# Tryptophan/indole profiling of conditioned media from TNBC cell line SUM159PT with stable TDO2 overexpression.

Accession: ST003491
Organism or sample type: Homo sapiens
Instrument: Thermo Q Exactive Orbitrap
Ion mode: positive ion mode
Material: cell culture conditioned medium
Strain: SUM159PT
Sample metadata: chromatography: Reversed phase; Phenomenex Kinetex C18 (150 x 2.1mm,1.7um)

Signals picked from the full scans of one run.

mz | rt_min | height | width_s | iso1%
133.063 | 3.92 | 4.0e4 | 4 | -
84.057 | 3.93 | 5.1e5 | 11 | -
111.024 | 3.93 | 2.5e5 | 8 | -
111.016 | 3.93 | 1.7e5 | 7 | -
200.032 | 3.93 | 9.4e4 | 12 | -
102.030 | 3.93 | 8.7e4 | 4 | -
86.096 | 3.93 | 6.6e4 | 14 | -
272.880 | 3.93 | 5.1e4 | 4 | -
109.925 | 3.93 | 4.5e4 | 7 | -
229.011 | 3.93 | 4.3e4 | 3 | -
126.005 | 3.93 | 4.2e4 | 3 | -
197.001 | 3.93 | 4.1e4 | 9 | -
94.545 | 3.93 | 3.7e5 | 14 | -
98.961 | 3.93 | 1.8e5 | 7 | -
131.035 | 3.93 | 1.8e5 | 1 | -
132.102 | 3.93 | 1.7e5 | 16 | -
140.011 | 3.93 | 1.7e5 | 8 | -
102.037 | 3.93 | 7.9e4 | 6 | -
115.527 | 3.93 | 6.6e4 | 3 | -
209.120 | 3.93 | 6.4e4 | 6 | -
252.459 | 3.93 | 5.6e4 | 3 | -
103.037 | 3.93 | 4.7e4 | 14 | -
183.981 | 3.93 | 4.6e4 | 2 | -
91.504 | 3.94 | 4.9e5 | 4 | -
182.993 | 3.94 | 1.2e5 | 4 | -
109.988 | 3.94 | 5.4e4 | 4 | -
247.467 | 3.94 | 4.4e4 | 3 | -
113.518 | 3.95 | 1.0e5 | 6 | -
103.955 | 3.96 | 6.5e4 | 10 | -
118.049 | 3.96 | 3.2e4 | 2 | -
98.509 | 3.97 | 1.2e5 | 7 | -
102.030 | 3.97 | 7.6e4 | 6 | -
99.055 | 3.97 | 3.2e4 | 2 | -
88.509 | 3.97 | 6.0e5 | 13 | -
89.002 | 3.97 | 5.0e4 | 8 | -
72.937 | 3.98 | 1.9e5 | 1 | -
192.159 | 3.98 | 6.7e4 | 2 | -
109.026 | 3.98 | 4.9e4 | 2 | -
120.015 | 3.98 | 4.9e4 | 2 | -
307.964 | 3.98 | 4.8e4 | 3 | -
100.112 | 3.98 | 4.6e4 | 4 | -
89.011 | 3.98 | 4.4e4 | 3 | -
92.522 | 3.98 | 3.8e4 | 3 | -
191.982 | 3.98 | 3.8e4 | 4 | -
144.043 | 3.98 | 1.1e5 | 21 | -
182.978 | 3.98 | 6.4e4 | 3 | -
227.010 | 3.98 | 5.1e4 | 7 | -
94.065 | 3.98 | 4.8e4 | 6 | -
144.065 | 3.98 | 4.2e4 | 7 | -
257.927 | 3.98 | 4.2e4 | 4 | -
121.023 | 3.98 | 4.0e4 | 2 | -
152.036 | 3.98 | 3.9e4 | 4 | -
167.986 | 3.98 | 3.8e4 | 4 | -
113.020 | 3.98 | 3.6e4 | 3 | -
136.076 | 3.98 | 3.1e4 | 2 | -
154.984 | 3.99 | 3.2e5 | 9 | -
185.115 | 3.99 | 2.8e5 | 22 | -
139.050 | 3.99 | 1.1e5 | 21 | -
182.976 | 3.99 | 7.9e4 | 3 | -
155.009 | 3.99 | 4.5e4 | 3 | -
174.034 | 3.99 | 4.7e4 | 18 | -
124.543 | 3.99 | 3.9e4 | 3 | -
108.015 | 4.00 | 4.1e4 | 6 | -
127.023 | 4.01 | 4.8e4 | 6 | -
125.096 | 4.01 | 2.6e4 | 2 | -
69.495 | 4.02 | 4.2e4 | 4 | -
150.988 | 4.02 | 2.9e4 | 3 | -
68.993 | 4.03 | 5.8e5 | 2 | -
72.937 | 4.03 | 1.8e5 | 3 | -
120.025 | 4.03 | 5.9e4 | 4 | -
261.465 | 4.03 | 5.4e4 | 2 | -
391.284 | 4.03 | 4.9e4 | 4 | -
283.262 | 4.03 | 3.8e4 | 4 | -
96.961 | 4.03 | 2.0e5 | 5 | -
212.011 | 4.03 | 1.4e5 | 21 | -
138.991 | 4.03 | 1.2e5 | 4 | -
113.517 | 4.03 | 7.6e4 | 4 | -
114.518 | 4.03 | 5.1e4 | 3 | -
112.062 | 4.03 | 4.5e4 | 6 | -
74.530 | 4.03 | 3.0e4 | 2 | -
175.119 | 4.03 | 2.9e4 | 3 | -
109.989 | 4.04 | 5.5e4 | 2 | -
110.016 | 4.05 | 4.4e5 | 5 | -
91.505 | 4.05 | 2.7e5 | 9 | -
69.994 | 4.06 | 7.0e4 | 5 | -
96.961 | 4.06 | 3.1e5 | 2 | -
153.127 | 4.06 | 3.5e4 | 2 | -
211.003 | 4.07 | 1.1e5 | 4 | -
242.034 | 4.07 | 9.1e4 | 11 | -
191.996 | 4.07 | 4.4e4 | 6 | -
183.981 | 4.07 | 4.4e4 | 5 | -
85.067 | 4.07 | 3.7e4 | 4 | -
68.993 | 4.08 | 5.0e5 | 8 | -
154.984 | 4.08 | 2.6e5 | 13 | -
201.008 | 4.08 | 1.4e5 | 9 | -
155.001 | 4.08 | 7.2e4 | 12 | -
199.995 | 4.08 | 4.1e4 | 6 | -
167.106 | 4.08 | 3.2e4 | 2 | -
321.987 | 4.08 | 1.1e5 | 11 | -
67.996 | 4.08 | 4.8e4 | 6 | -
101.060 | 4.08 | 3.3e4 | 2 | -
110.016 | 4.09 | 4.1e5 | 7 | -
167.982 | 4.09 | 1.5e5 | 9 | -
113.959 | 4.09 | 9.0e4 | 8 | -
188.997 | 4.09 | 8.9e4 | 13 | -
109.989 | 4.09 | 8.7e4 | 3 | -
175.492 | 4.09 | 3.4e4 | 5 | -
179.014 | 4.09 | 3.4e5 | 8 | -
155.974 | 4.09 | 1.8e5 | 13 | -
307.405 | 4.09 | 8.4e4 | 3 | -
204.024 | 4.09 | 8.0e4 | 9 | -
214.003 | 4.09 | 7.8e4 | 13 | -
141.051 | 4.09 | 6.2e4 | 24 | -
172.991 | 4.09 | 5.5e4 | 4 | -
217.954 | 4.09 | 5.4e4 | 6 | -
213.435 | 4.09 | 4.9e4 | 10 | -
89.011 | 4.09 | 4.8e4 | 6 | -
188.960 | 4.09 | 3.5e4 | 4 | -
142.123 | 4.09 | 3.2e4 | 4 | -
318.886 | 4.09 | 2.6e4 | 2 | -
133.033 | 4.11 | 4.1e4 | 2 | -
94.547 | 4.12 | 1.5e5 | 6 | -
210.024 | 4.12 | 4.2e4 | 11 | -
131.035 | 4.12 | 3.7e4 | 5 | -
257.443 | 4.12 | 3.6e5 | 9 | 20
129.951 | 4.12 | 8.1e4 | 6 | -
182.978 | 4.12 | 5.0e4 | 12 | -
152.036 | 4.12 | 3.5e4 | 3 | -
360.904 | 4.12 | 2.9e4 | 13 | -
197.992 | 4.13 | 5.6e5 | 12 | -
236.930 | 4.13 | 4.6e5 | 14 | 19
156.966 | 4.13 | 4.2e5 | 17 | -
135.992 | 4.13 | 3.6e5 | 10 | -
127.967 | 4.13 | 3.2e5 | 13 | -
96.961 | 4.13 | 3.2e5 | 11 | -
94.546 | 4.13 | 2.8e5 | 13 | -
126.955 | 4.13 | 2.3e5 | 12 | -
147.970 | 4.13 | 1.8e5 | 7 | -
230.982 | 4.13 | 1.7e5 | 10 | -
304.891 | 4.13 | 1.7e5 | 13 | -
277.965 | 4.13 | 1.6e5 | 11 | -
258.886 | 4.13 | 1.6e5 | 10 | -
217.998 | 4.13 | 1.5e5 | 12 | -
189.959 | 4.13 | 1.3e5 | 12 | -
168.484 | 4.13 | 1.2e5 | 8 | -
299.912 | 4.13 | 1.2e5 | 8 | -
131.118 | 4.13 | 1.1e5 | 6 | -
161.003 | 4.13 | 1.1e5 | 16 | -
303.883 | 4.13 | 1.1e5 | 12 | -
109.989 | 4.13 | 1.0e5 | 3 | -
162.002 | 4.13 | 9.8e4 | 15 | -
189.997 | 4.13 | 8.7e4 | 14 | -
192.990 | 4.13 | 8.0e4 | 5 | -
249.970 | 4.13 | 7.5e4 | 11 | -
146.961 | 4.13 | 7.0e4 | 23 | -
294.862 | 4.13 | 6.7e4 | 14 | -
227.011 | 4.13 | 6.7e4 | 6 | -
145.929 | 4.13 | 6.6e4 | 11 | -
185.023 | 4.13 | 5.2e4 | 4 | -
115.017 | 4.13 | 5.1e4 | 8 | -
149.966 | 4.13 | 5.0e4 | 12 | -
125.972 | 4.13 | 5.0e4 | 7 | -
245.993 | 4.13 | 4.9e4 | 6 | -
112.985 | 4.13 | 4.2e4 | 9 | -
126.536 | 4.13 | 4.2e4 | 6 | -
153.127 | 4.13 | 3.9e4 | 5 | -
303.058 | 4.13 | 7.7e4 | 13 | -
113.968 | 4.13 | 7.7e4 | 9 | -
256.445 | 4.13 | 5.8e4 | 9 | -
192.159 | 4.13 | 5.6e4 | 13 | -
275.888 | 4.13 | 5.5e4 | 8 | -
371.949 | 4.13 | 5.3e4 | 8 | -
110.031 | 4.13 | 4.8e4 | 8 | -
114.961 | 4.13 | 4.4e4 | 23 | -
346.009 | 4.13 | 3.0e4 | 4 | -
204.967 | 4.14 | 2.1e5 | 20 | -
169.997 | 4.14 | 2.0e5 | 13 | -
184.961 | 4.14 | 1.7e5 | 12 | -
225.987 | 4.14 | 1.4e5 | 13 | -
606.919 | 4.14 | 1.1e5 | 21 | -
170.469 | 4.14 | 9.7e4 | 4 | -
235.932 | 4.14 | 7.2e4 | 12 | -
477.831 | 4.14 | 6.3e4 | 5 | -
183.985 | 4.14 | 6.0e4 | 3 | -
102.509 | 4.14 | 5.7e4 | 9 | -
172.993 | 4.14 | 5.1e4 | 4 | -
127.023 | 4.14 | 4.6e4 | 2 | -
244.998 | 4.14 | 4.3e4 | 4 | -
149.956 | 4.14 | 4.2e4 | 6 | -
131.023 | 4.14 | 3.9e4 | 3 | -
127.075 | 4.14 | 2.9e4 | 5 | -
159.962 | 4.14 | 1.3e5 | 14 | -
191.956 | 4.14 | 3.7e4 | 14 | -
191.992 | 4.15 | 5.3e4 | 11 | -
100.932 | 4.15 | 4.6e4 | 40 | -
193.504 | 4.15 | 3.7e4 | 4 | -
112.956 | 4.15 | 6.8e4 | 15 | -
170.977 | 4.15 | 3.8e4 | 7 | -
117.028 | 4.17 | 1.5e5 | 10 | -
96.515 | 4.17 | 4.4e4 | 3 | -
108.015 | 4.17 | 3.5e4 | 7 | -
110.034 | 4.17 | 3.4e4 | 4 | -
301.473 | 4.17 | 1.2e5 | 10 | -
120.015 | 4.17 | 5.5e4 | 14 | -
113.007 | 4.17 | 5.0e4 | 20 | -
122.964 | 4.17 | 3.6e4 | 5 | -
190.967 | 4.17 | 3.3e4 | 13 | -
187.956 | 4.17 | 3.1e4 | 2 | -
121.971 | 4.18 | 4.4e4 | 13 | -
78.999 | 4.18 | 3.6e4 | 3 | -
89.002 | 4.18 | 3.3e4 | 2 | -
197.001 | 4.21 | 5.6e4 | 11 | -
184.485 | 4.21 | 4.1e4 | 6 | -
179.990 | 4.21 | 3.9e4 | 3 | -
125.972 | 4.21 | 3.2e4 | 4 | -
68.993 | 4.22 | 3.8e5 | 8 | -
110.016 | 4.22 | 3.0e5 | 6 | -
236.938 | 4.22 | 2.1e5 | 18 | -
163.998 | 4.22 | 7.9e4 | 11 | -
128.118 | 4.22 | 5.3e4 | 3 | -
295.896 | 4.22 | 3.4e4 | 7 | -
173.078 | 4.22 | 2.9e4 | 3 | -
188.960 | 4.22 | 2.8e4 | 5 | -
90.507 | 4.22 | 3.8e5 | 4 | -
242.982 | 4.22 | 4.2e4 | 10 | -
234.947 | 4.22 | 4.1e4 | 22 | -
238.927 | 4.22 | 4.1e4 | 15 | -
158.968 | 4.22 | 3.9e4 | 5 | -
69.994 | 4.22 | 3.5e4 | 4 | -
120.065 | 4.22 | 3.1e4 | 2 | -
139.998 | 4.22 | 3.0e4 | 7 | -
67.996 | 4.22 | 2.8e4 | 3 | -
115.964 | 4.23 | 5.3e5 | 1 | -
114.971 | 4.23 | 2.1e5 | 32 | -
72.937 | 4.23 | 1.7e5 | 18 | -
114.558 | 4.23 | 5.2e4 | 7 | -
152.036 | 4.23 | 3.6e4 | 11 | -
276.896 | 4.23 | 1.2e5 | 19 | -
113.959 | 4.23 | 9.4e4 | 10 | -
124.041 | 4.23 | 9.3e4 | 5 | -
113.967 | 4.23 | 7.8e4 | 7 | -
182.993 | 4.23 | 6.1e4 | 5 | -
89.002 | 4.23 | 4.7e4 | 3 | -
244.998 | 4.23 | 4.2e4 | 4 | -
130.977 | 4.23 | 3.6e4 | 23 | -
77.001 | 4.23 | 3.3e4 | 12 | -
202.029 | 4.23 | 3.2e4 | 19 | -
170.977 | 4.23 | 2.9e4 | 3 | -
183.101 | 4.23 | 2.6e4 | 4 | -
154.984 | 4.24 | 1.3e5 | 7 | -
115.964 | 4.25 | 5.1e5 | 2 | -
89.504 | 4.26 | 3.7e4 | 13 | -
98.509 | 4.27 | 1.2e5 | 5 | -
172.152 | 4.27 | 3.1e4 | 16 | -
101.011 | 4.27 | 2.9e4 | 4 | -
122.071 | 4.27 | 2.7e4 | 8 | -
174.976 | 4.27 | 4.6e4 | 16 | -
259.894 | 4.27 | 2.6e4 | 12 | -
154.985 | 4.28 | 1.1e5 | 3 | -
267.901 | 4.28 | 4.7e4 | 14 | -
185.023 | 4.28 | 4.1e4 | 9 | -
132.975 | 4.28 | 3.5e4 | 30 | -
199.180 | 4.28 | 3.2e4 | 4 | -
78.500 | 4.28 | 2.8e4 | 5 | -
89.940 | 4.28 | 2.7e4 | 6 | -
99.080 | 4.28 | 2.4e4 | 3 | -
138.980 | 4.28 | 2.3e4 | 7 | -
181.993 | 4.28 | 2.2e4 | 2 | -
110.017 | 4.28 | 1.7e5 | 3 | -
101.509 | 4.28 | 6.5e4 | 12 | -
184.485 | 4.28 | 2.3e4 | 2 | -
170.985 | 4.29 | 1.6e5 | 37 | -
94.546 | 4.29 | 1.1e5 | 11 | -
94.547 | 4.29 | 1.0e5 | 6 | -
133.975 | 4.29 | 6.9e4 | 33 | -
127.112 | 4.29 | 2.5e4 | 2 | -
143.107 | 4.30 | 2.2e4 | 5 | -
90.947 | 4.30 | 2.3e4 | 3 | -
113.960 | 4.31 | 8.4e4 | 9 | -
113.968 | 4.31 | 8.2e4 | 12 | -
287.888 | 4.31 | 6.2e4 | 19 | -
124.041 | 4.31 | 5.3e4 | 1 | -
158.968 | 4.31 | 3.0e4 | 4 | -
228.007 | 4.31 | 3.0e4 | 4 | -
224.988 | 4.31 | 2.6e4 | 4 | -
81.045 | 4.31 | 2.2e4 | 2 | -
110.017 | 4.32 | 1.2e5 | 4 | -
132.978 | 4.32 | 4.4e4 | 14 | -
331.915 | 4.32 | 2.9e4 | 18 | -
204.025 | 4.32 | 2.9e4 | 2 | -
151.097 | 4.32 | 2.9e4 | 4 | -
242.982 | 4.32 | 2.7e4 | 3 | -
179.990 | 4.32 | 2.6e4 | 4 | -
127.086 | 4.32 | 2.6e4 | 4 | -
86.084 | 4.32 | 2.3e4 | 5 | -
101.011 | 4.32 | 2.0e4 | 2 | -
127.075 | 4.33 | 4.5e4 | 5 | -
225.015 | 4.33 | 3.7e4 | 2 | -
185.153 | 4.33 | 2.3e4 | 4 | -
91.524 | 4.33 | 2.3e4 | 2 | -
187.956 | 4.33 | 2.1e4 | 4 | -
164.001 | 4.33 | 2.0e4 | 3 | -
142.967 | 4.34 | 2.9e4 | 30 | -
191.956 | 4.34 | 1.7e4 | 2 | -
109.515 | 4.34 | 5.6e4 | 15 | -
113.960 | 4.36 | 7.7e4 | 6 | -
183.985 | 4.36 | 4.5e4 | 5 | -
173.001 | 4.36 | 2.4e4 | 4 | -
360.904 | 4.36 | 2.3e4 | 13 | -
125.972 | 4.36 | 2.2e4 | 5 | -
135.117 | 4.36 | 2.2e4 | 9 | -
127.075 | 4.37 | 3.9e4 | 3 | -
211.131 | 4.37 | 2.6e4 | 4 | -
184.485 | 4.37 | 2.5e4 | 5 | -
133.101 | 4.37 | 2.2e4 | 8 | -
113.969 | 4.37 | 2.9e4 | 18 | -
215.983 | 4.37 | 2.5e4 | 5 | -
142.097 | 4.37 | 2.5e4 | 13 | -
183.101 | 4.37 | 2.0e4 | 4 | -
142.959 | 4.38 | 5.9e4 | 37 | -
182.993 | 4.38 | 4.8e4 | 8 | -
124.041 | 4.38 | 4.6e4 | 4 | -
160.972 | 4.38 | 4.3e4 | 29 | -
324.216 | 4.38 | 3.0e4 | 11 | -
115.968 | 4.38 | 2.9e4 | 4 | -
176.927 | 4.38 | 2.7e4 | 2 | -
295.896 | 4.38 | 2.7e4 | 17 | -
141.964 | 4.38 | 2.1e4 | 4 | -
111.080 | 4.38 | 2.0e4 | 3 | -
97.065 | 4.38 | 1.8e4 | 4 | -
103.032 | 4.38 | 2.7e4 | 4 | -
151.097 | 4.38 | 2.6e4 | 2 | -
164.001 | 4.38 | 2.0e4 | 5 | -
195.123 | 4.38 | 2.0e4 | 7 | -
113.960 | 4.40 | 7.0e4 | 9 | -
228.232 | 4.40 | 1.7e4 | 3 | -
187.126 | 4.40 | 2.0e4 | 8 | -
105.520 | 4.41 | 1.0e5 | 41 | -
124.041 | 4.41 | 3.8e4 | 4 | -
158.968 | 4.41 | 2.6e4 | 3 | -
138.980 | 4.41 | 2.0e4 | 2 | -
181.993 | 4.41 | 1.8e4 | 3 | -
193.930 | 4.42 | 4.3e4 | 33 | -
213.185 | 4.42 | 1.7e4 | 3 | -
194.117 | 4.42 | 1.6e4 | 3 | -
122.547 | 4.43 | 5.7e5 | 3 | -
115.964 | 4.43 | 3.9e5 | 4 | -
127.075 | 4.43 | 3.9e4 | 4 | -
135.970 | 4.43 | 3.6e4 | 30 | -
247.943 | 4.43 | 2.3e4 | 14 | -
105.016 | 4.43 | 2.3e4 | 3 | -
160.969 | 4.43 | 1.8e4 | 5 | -
113.107 | 4.43 | 2.5e4 | 3 | -
143.034 | 4.43 | 2.0e4 | 7 | -
237.431 | 4.43 | 1.9e4 | 2 | -
108.517 | 4.45 | 1.1e5 | 28 | -
238.129 | 4.45 | 2.5e4 | 8 | -
150.027 | 4.45 | 2.1e4 | 5 | -
101.011 | 4.45 | 2.0e4 | 3 | -
112.519 | 4.45 | 5.4e4 | 3 | -
177.979 | 4.45 | 2.7e4 | 13 | -
137.964 | 4.45 | 2.3e4 | 9 | -
127.075 | 4.47 | 4.3e4 | 4 | -
142.991 | 4.47 | 2.4e4 | 7 | -
191.993 | 4.47 | 2.3e4 | 6 | -
158.968 | 4.47 | 2.3e4 | 1 | -
124.059 | 4.48 | 1.8e4 | 3 | -
91.058 | 4.48 | 2.1e4 | 3 | -
191.001 | 4.48 | 1.7e4 | 3 | -
224.128 | 4.48 | 1.7e4 | 5 | -
91.542 | 4.49 | 3.5e4 | 8 | -
86.006 | 4.49 | 1.9e4 | 5 | -
89.002 | 4.49 | 2.6e4 | 8 | -
101.011 | 4.49 | 2.2e4 | 3 | -
189.980 | 4.49 | 1.6e4 | 3 | -
82.022 | 4.50 | 2.2e4 | 8 | -
215.983 | 4.50 | 1.8e4 | 10 | -
197.103 | 4.51 | 3.1e4 | 13 | -
131.533 | 4.51 | 8.4e4 | 3 | -
151.937 | 4.51 | 5.3e4 | 27 | -
112.520 | 4.51 | 4.3e4 | 5 | -
182.993 | 4.51 | 3.5e4 | 9 | -
141.964 | 4.51 | 2.7e4 | 9 | -
116.524 | 4.51 | 2.6e4 | 10 | -
104.512 | 4.51 | 2.3e4 | 2 | -
86.506 | 4.51 | 2.0e4 | 4 | -
122.547 | 4.52 | 3.9e5 | 3 | -
116.082 | 4.52 | 1.9e4 | 8 | -
140.011 | 4.52 | 1.8e4 | 6 | -
129.954 | 4.52 | 1.8e4 | 2 | -
199.996 | 4.52 | 1.7e4 | 2 | -
160.969 | 4.53 | 2.2e4 | 18 | -
130.097 | 4.53 | 1.8e4 | 3 | -
205.086 | 4.53 | 1.6e4 | 3 | -
90.008 | 4.53 | 7.0e4 | 1 | -
107.950 | 4.53 | 6.8e4 | 27 | -
154.984 | 4.53 | 4.9e4 | 7 | -
123.049 | 4.53 | 4.7e4 | 7 | -
127.075 | 4.53 | 4.6e4 | 3 | -
136.953 | 4.53 | 2.6e4 | 24 | -
